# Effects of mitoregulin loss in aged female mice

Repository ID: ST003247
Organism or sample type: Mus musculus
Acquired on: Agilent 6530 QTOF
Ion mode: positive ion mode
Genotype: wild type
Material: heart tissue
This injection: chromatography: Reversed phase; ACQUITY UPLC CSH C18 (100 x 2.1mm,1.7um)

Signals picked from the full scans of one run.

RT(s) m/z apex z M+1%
44 132.076 7.3e5 - -
44 243.183 6.0e5 2 28
44 221.169 1.4e5 2 27
44 265.196 6.3e4 2 33
44 263.145 6.3e4 1 11
45 485.360 6.3e5 1 27
45 362.760 1.6e5 2 43
45 441.332 7.5e4 1 28
45 315.205 6.8e4 2 39
45 529.384 4.3e4 1 31
46 384.774 7.1e5 2 46
46 162.112 5.8e5 1 7
46 229.154 2.0e5 1 12
46 346.223 1.4e5 1 17
46 406.786 6.9e4 2 53
46 204.123 6.5e4 1 11
46 256.851 5.4e4 - -
46 126.021 2.5e4 - -
46 202.181 9.3e5 1 12
46 104.107 2.4e5 1 6
46 768.538 1.6e5 1 44
46 629.402 1.1e5 1 35
46 246.206 5.2e4 1 15
46 160.133 5.1e4 1 9
46 302.196 3.3e4 1 16
46 585.375 2.5e4 1 36
46 724.510 2.5e4 1 46
46 154.058 2.5e4 1 6
47 170.032 3.8e4 - -
48 316.213 1.1e6 1 17
48 123.055 1.4e5 1 7
48 272.186 6.3e4 1 16
48 360.239 4.8e4 1 21
49 248.222 4.5e5 1 14
49 456.795 1.0e5 2 52
49 643.417 4.1e4 1 36
49 322.213 2.8e4 2 37
49 599.393 8.3e5 1 34
49 300.200 3.1e5 2 35
49 555.365 6.4e4 1 32
49 278.187 5.0e4 2 35
49 912.580 3.4e4 1 54
49 637.347 3.4e4 1 34
50 221.112 1.4e6 1 14
50 348.211 2.9e5 1 21
50 460.255 1.2e5 1 24
50 504.349 6.5e4 2 63
50 336.569 2.9e4 3 59
51 238.100 5.9e5 1 13
51 526.364 2.9e5 2 62
51 351.245 1.0e5 3 63
51 548.376 3.1e4 2 62
51 1051.716 3.0e4 1 64
51 567.364 2.9e4 1 34
51 133.076 1.6e5 1 9
51 463.802 4.3e4 2 53
52 358.258 5.0e4 1 22
52 372.222 3.8e4 2 46
53 882.572 2.7e5 1 50
53 743.434 7.6e4 1 40
53 165.048 5.2e4 1 10
54 441.790 6.2e5 2 51
54 224.085 1.7e5 1 13
54 419.776 7.4e4 2 50
54 294.862 3.5e4 3 66
54 574.286 3.0e4 1 30
55 430.245 4.5e5 1 21
55 598.383 5.6e4 2 73
55 462.245 3.5e4 1 25
55 257.184 3.2e4 - -
56 513.354 7.7e4 - -
56 179.063 6.9e4 1 11
56 244.191 4.5e4 1 14
56 226.180 3.5e4 1 17
56 399.266 3.2e4 - -
58 641.438 3.6e4 1 38
61 513.811 7.4e4 1 20
61 655.400 4.5e4 2 79
61 398.771 3.7e4 - -
61 205.080 1.3e6 1 13
61 713.424 3.6e5 1 37
61 357.216 9.8e4 2 39
62 266.157 3.0e4 - -
62 605.392 2.6e4 1 31
63 583.380 4.9e5 2 70
63 389.255 1.3e5 3 71
63 228.196 8.5e4 - -
63 1165.748 6.4e4 1 66
63 561.366 5.6e4 2 66
63 250.178 3.0e4 1 23
63 234.178 3.0e4 2 30
65 505.325 6.8e4 1 27
65 504.330 6.6e4 - -
65 252.167 4.2e4 2 28
65 698.391 2.6e4 1 47
67 445.638 7.3e4 3 80
67 667.952 6.0e4 2 78
67 711.406 2.5e4 1 39
68 299.121 8.0e4 1 20
68 462.813 3.8e4 2 58
70 453.168 2.2e5 1 24
70 472.290 4.2e4 1 32
71 638.289 6.0e4 1 38
71 514.318 5.6e4 - -
71 652.298 3.4e4 1 38
71 650.288 3.3e4 1 43
71 546.283 2.5e4 - -
71 619.284 6.0e4 1 38
73 867.374 3.0e5 1 51
73 119.085 1.3e5 1 10
73 488.301 7.5e4 1 31
73 397.201 5.2e4 1 25
73 295.117 5.0e4 1 16
74 432.239 6.3e6 1 27
74 415.213 5.6e6 1 27
74 846.445 1.8e6 1 53
74 502.318 7.0e5 1 38
74 516.333 3.1e5 1 32
75 281.138 8.0e4 1 17
76 851.400 1.9e5 1 50
76 498.805 1.6e5 2 56
76 996.602 1.2e5 1 54
79 461.273 3.8e4 - -
81 460.270 1.4e5 - -
83 724.968 1.2e5 2 85
83 393.756 7.9e4 2 46
83 786.504 6.9e4 1 45
83 394.756 3.5e4 2 43
84 483.649 9.7e4 3 85
86 370.295 2.4e4 1 24
88 755.469 2.7e4 1 43
88 437.194 1.1e5 1 25
91 334.178 6.6e4 1 17
95 567.365 1.1e5 1 31
102 640.395 2.1e5 2 74
102 427.267 5.0e4 3 75
103 437.374 7.5e4 1 28
103 452.322 1.4e5 1 22
103 459.356 2.5e4 - -
105 372.311 5.5e4 1 23
105 433.178 4.7e4 1 26
105 450.204 4.5e4 1 26
107 568.343 3.3e4 1 34
108 425.776 1.0e5 2 51
108 850.544 1.9e5 1 47
110 540.363 2.6e4 - -
114 617.357 8.3e4 1 35
115 535.346 7.2e4 2 63
117 398.327 5.7e4 1 27
119 519.829 2.5e4 1 23
120 520.338 5.4e4 1 22
125 578.041 3.1e4 3 106
129 424.343 9.2e4 1 25
132 498.399 3.1e4 1 27
133 454.374 3.3e4 1 26
134 410.347 3.5e4 1 24
142 609.341 3.6e4 1 37
142 604.386 1.7e5 1 36
144 496.342 5.9e5 1 24
144 518.323 4.1e4 1 26
146 522.339 2.9e4 - -
147 781.985 7.0e4 2 92
147 521.659 5.1e4 3 88
152 567.365 3.3e4 2 68
152 400.343 2.9e5 1 24
152 564.296 3.5e4 1 35
155 529.400 1.3e5 1 25
157 522.352 3.1e4 1 29
157 900.535 3.0e4 1 54
157 450.772 3.5e4 2 53
164 574.321 8.0e4 1 38
164 676.936 2.6e4 2 79
165 426.360 2.3e5 1 26
176 482.405 3.2e4 1 28
177 394.353 2.5e4 - -
178 526.432 2.8e4 1 33
179 438.379 3.5e4 1 27
182 336.326 3.4e4 1 26
182 376.319 2.6e4 - -
185 439.304 1.2e5 1 23
185 417.321 5.7e4 1 26
185 399.311 4.9e4 1 28
185 434.347 2.6e4 1 26
191 352.321 7.1e4 1 23
191 374.303 3.5e4 1 26
202 548.302 2.0e5 1 35
202 531.276 1.7e5 1 35
202 618.380 1.5e5 1 40
202 632.395 5.9e4 1 41
210 524.373 9.3e5 1 29
210 546.353 1.2e5 1 27
213 200.164 4.4e4 1 12
213 380.277 4.4e4 1 23
215 428.374 1.2e5 1 25
216 592.362 3.4e4 2 70
218 481.315 2.2e5 1 27
218 476.358 1.3e5 1 26
218 459.333 6.6e4 1 28
218 441.321 6.6e4 1 26
221 654.334 3.5e5 1 34
